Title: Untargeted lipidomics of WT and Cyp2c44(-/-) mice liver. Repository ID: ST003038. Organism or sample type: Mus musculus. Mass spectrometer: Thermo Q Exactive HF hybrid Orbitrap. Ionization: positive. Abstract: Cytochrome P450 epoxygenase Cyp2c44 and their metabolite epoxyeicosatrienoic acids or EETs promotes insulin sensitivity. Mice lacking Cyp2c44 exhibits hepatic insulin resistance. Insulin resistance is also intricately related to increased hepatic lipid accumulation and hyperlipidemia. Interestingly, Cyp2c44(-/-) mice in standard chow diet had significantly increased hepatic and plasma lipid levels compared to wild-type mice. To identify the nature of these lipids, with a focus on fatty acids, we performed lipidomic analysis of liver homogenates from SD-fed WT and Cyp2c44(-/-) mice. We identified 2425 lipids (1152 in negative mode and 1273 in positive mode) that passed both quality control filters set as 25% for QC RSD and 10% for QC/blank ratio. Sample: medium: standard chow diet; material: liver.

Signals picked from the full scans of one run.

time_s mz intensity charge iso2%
457 794.5344 2.1e6 1 -
457 666.4948 2.0e6 1 -
457 638.5714 1.8e6 1 -
457 589.4843 1.1e6 - -
457 990.6433 8.8e5 - -
457 590.4785 5.2e6 1 -
457 640.4151 3.4e6 - -
457 840.5391 3.3e6 1 -
457 902.5815 2.5e6 - -
457 426.8091 2.2e6 - -
457 828.6115 2.0e6 - -
457 799.5322 1.9e6 - -
457 592.4602 1.6e6 - -
457 920.5924 1.0e6 - -
458 784.5496 9.3e6 1 -
458 452.3731 8.3e6 1 -
458 431.3153 4.3e6 1 -
458 620.4534 2.9e6 - -
458 636.4844 2.9e6 1 -
458 668.5108 2.5e6 1 -
458 770.5348 2.3e6 1 -
458 623.3875 2.0e6 - -
458 480.2777 1.5e6 - -
458 832.6099 1.3e6 - -
458 610.4693 1.0e6 - -
459 784.5915 8.1e6 1 -
459 886.5594 8.1e6 1 -
459 444.3235 3.6e6 - -
459 936.5828 3.3e6 1 22
459 696.5216 2.0e6 - -
459 407.3517 1.8e6 - -
459 668.4745 1.6e6 1 -
459 716.5475 1.3e6 1 -
459 563.5036 1.1e6 - -
459 207.1377 1.0e6 - -
459 835.5325 9.5e5 - -
460 642.5312 9.5e6 1 10
460 666.5312 9.2e6 1 -
460 640.5152 9.1e6 1 -
460 659.3913 5.3e6 1 -
